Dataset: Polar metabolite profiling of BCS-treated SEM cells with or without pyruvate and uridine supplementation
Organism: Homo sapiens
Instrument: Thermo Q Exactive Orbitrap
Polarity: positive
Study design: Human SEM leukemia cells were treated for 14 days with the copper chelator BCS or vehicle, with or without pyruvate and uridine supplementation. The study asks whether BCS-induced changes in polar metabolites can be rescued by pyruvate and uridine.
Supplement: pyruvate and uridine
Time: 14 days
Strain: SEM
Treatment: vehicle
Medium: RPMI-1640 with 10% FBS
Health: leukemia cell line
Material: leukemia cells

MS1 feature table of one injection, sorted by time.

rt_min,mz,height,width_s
9.61,557.122,6.6e4,6
9.61,540.044,6.2e4,9
9.61,152.016,5.8e4,7
9.61,537.164,5.7e4,19
9.61,212.164,5.5e4,10
9.63,85.028,3.4e5,10
9.63,192.024,2.1e5,9
9.63,194.084,1.8e5,28
9.63,260.076,1.8e5,9
9.63,107.065,1.7e5,10
9.63,158.165,1.0e5,18
9.63,135.060,1.0e5,7
9.63,461.357,9.5e4,19
9.63,542.115,9.1e4,7
9.63,245.112,8.5e4,18
9.63,216.086,7.6e4,18
9.63,274.273,7.1e4,18
9.63,377.164,7.1e4,12
9.63,319.078,6.4e4,7
9.63,214.099,6.2e4,10
9.63,544.173,6.0e4,12
9.63,185.091,5.8e4,16
9.63,209.153,4.5e4,15
9.63,71.085,4.3e4,7
9.63,233.174,4.1e4,15
9.63,178.107,4.1e4,9
9.66,146.165,5.8e5,15
9.66,170.042,5.6e5,6
9.66,238.044,4.8e5,9
9.66,317.081,4.1e5,10
9.66,371.040,3.3e5,12
9.66,295.112,3.2e5,10
9.66,148.013,2.7e5,9
9.66,131.047,2.1e5,12
9.66,198.052,2.0e5,10
9.66,89.054,1.8e5,10
9.66,148.040,1.5e5,10
9.66,333.058,1.3e5,9
9.66,234.096,1.3e5,7
9.66,250.999,1.0e5,27
9.66,351.031,9.6e4,9
9.66,75.031,9.5e4,6
9.66,177.090,9.4e4,10
9.66,255.008,8.8e4,13
9.66,207.158,8.7e4,12
9.66,85.052,7.9e4,10
9.66,574.061,7.9e4,9
9.66,218.110,6.5e4,21
9.66,82.013,6.4e4,16
9.66,153.090,5.8e4,22
9.66,200.128,5.3e4,13
9.68,148.070,3.0e5,9
9.68,537.040,2.6e5,27
9.68,153.070,2.4e5,12
9.68,232.081,2.0e5,12
9.68,242.076,2.0e5,7
9.68,89.107,1.5e5,12
9.68,227.102,1.3e5,9
9.68,333.175,1.2e5,9
9.68,277.102,1.1e5,21
9.68,115.094,9.2e4,48
9.68,393.288,8.5e4,33
9.68,254.018,6.8e4,6
9.68,173.164,5.6e4,10
9.68,387.138,5.4e4,6
9.71,263.086,2.4e5,13
9.71,226.037,1.9e5,12
9.71,270.147,1.5e5,24
9.71,219.097,1.4e5,9
9.71,202.180,1.2e5,72
9.71,155.106,1.2e5,19
9.71,421.109,1.0e5,6
9.71,350.069,9.1e4,24
9.71,101.107,6.0e4,9
9.73,340.026,4.6e5,7
9.73,158.154,3.7e5,166
9.73,538.134,1.9e5,10
9.73,172.071,1.0e5,6
9.73,532.438,7.7e4,15
9.73,138.091,6.1e4,25
9.76,516.151,3.1e5,12
9.76,298.095,2.1e5,21
9.76,228.231,8.4e4,25
9.76,419.080,8.3e4,13
9.76,118.122,8.1e4,124
9.76,79.021,8.0e4,22
9.76,87.091,4.7e4,15
9.78,222.028,4.3e5,13
9.78,284.031,1.3e5,10
9.78,363.186,9.8e4,15
9.78,199.169,9.5e4,122
9.81,395.158,5.4e5,13
9.81,98.983,5.3e5,9
9.81,86.096,5.0e5,7
9.81,550.205,2.3e5,6
9.81,390.101,1.1e5,12
9.81,166.026,8.7e4,15
9.81,73.065,7.4e4,281
9.83,128.143,4.2e5,135
9.83,71.073,2.6e5,10
9.83,401.137,2.4e5,16
9.83,582.207,2.4e5,7
9.83,80.973,2.1e5,13
9.83,192.138,1.9e5,31
9.83,300.200,9.8e4,13
9.83,168.122,8.9e4,40
9.83,91.783,8.0e4,6
9.83,239.127,7.9e4,508
9.83,123.099,6.6e4,24
9.83,113.071,6.5e4,22
9.83,352.319,5.3e4,16
9.86,242.126,3.8e5,10
9.86,88.039,2.8e5,9
9.86,104.107,2.4e5,7
9.86,369.116,1.9e5,9
9.86,92.046,1.2e5,9
9.86,166.062,1.1e5,12
9.86,95.101,9.8e4,19
9.86,70.065,9.2e4,18
9.86,183.101,7.6e4,33
9.88,184.006,6.4e5,13
9.88,86.096,4.4e5,9
9.88,184.141,3.6e5,13
9.88,263.049,2.4e5,13
9.88,116.034,1.8e5,10
9.88,186.052,1.6e5,16
9.88,401.149,1.1e5,12
9.88,150.127,9.9e4,119
9.88,871.190,9.5e4,7
9.88,87.104,6.7e4,31
9.88,114.055,5.6e4,25
9.88,136.105,5.0e4,13
9.91,710.110,5.0e5,10
9.91,398.080,1.2e5,7
9.91,713.113,8.6e4,9
9.93,691.131,6.2e5,10
9.93,184.086,5.3e5,28
9.93,184.009,2.9e5,15
9.93,178.122,1.5e5,123
9.93,444.377,1.4e5,37
9.93,345.103,1.4e5,9
9.93,721.500,1.3e5,13
9.93,76.458,1.3e5,10
9.93,149.059,1.2e5,36
9.93,405.195,1.0e5,12
9.93,660.099,9.0e4,9
9.93,169.085,6.1e4,476
9.96,376.024,1.2e5,12
9.96,131.162,8.6e4,43
9.96,155.070,6.8e4,33
9.96,159.149,6.8e4,42
9.96,177.032,6.7e4,9
9.98,321.052,2.8e5,15
9.98,530.053,1.9e5,13
9.98,543.025,1.7e5,12
9.98,758.212,6.9e4,12
9.98,335.090,6.8e4,10
9.98,338.084,5.2e4,9
9.98,184.034,4.7e4,12
9.98,71.571,3.9e4,6
10.01,173.021,2.5e5,12
10.01,716.150,1.6e5,12
10.01,174.204,1.0e5,491
10.01,272.999,1.0e5,10
10.01,329.059,1.0e5,12
10.01,309.077,9.3e4,12
10.01,340.987,8.3e4,7
10.01,203.175,7.9e4,35
10.01,126.265,6.9e4,7
10.01,532.438,6.9e4,35
10.01,478.097,6.7e4,10
10.01,250.999,6.5e4,16
10.01,537.164,6.3e4,10
10.01,462.144,6.2e4,13
10.01,166.086,5.9e4,15
10.01,120.044,4.6e4,7
10.01,127.123,4.6e4,15
10.03,306.074,5.3e5,10
10.03,475.093,3.9e5,15
10.03,196.060,2.3e5,15
10.03,159.185,1.5e5,257
10.03,491.088,1.4e5,9
10.03,214.070,1.3e5,21
10.03,310.111,1.2e5,27
10.03,80.973,1.0e5,12
10.03,75.100,9.6e4,501
10.03,680.471,8.1e4,39
10.03,134.117,8.1e4,46
10.03,211.169,6.6e4,120
10.03,379.103,6.3e4,7
10.03,464.370,5.5e4,32
10.03,173.164,4.7e4,55
10.03,158.117,4.3e4,13
10.06,258.109,5.1e5,9
10.06,170.057,3.4e5,18
10.06,154.074,2.9e5,6
10.06,166.062,1.5e5,15
10.06,171.076,1.4e5,21
10.06,380.097,1.2e5,25
10.06,215.102,9.6e4,12
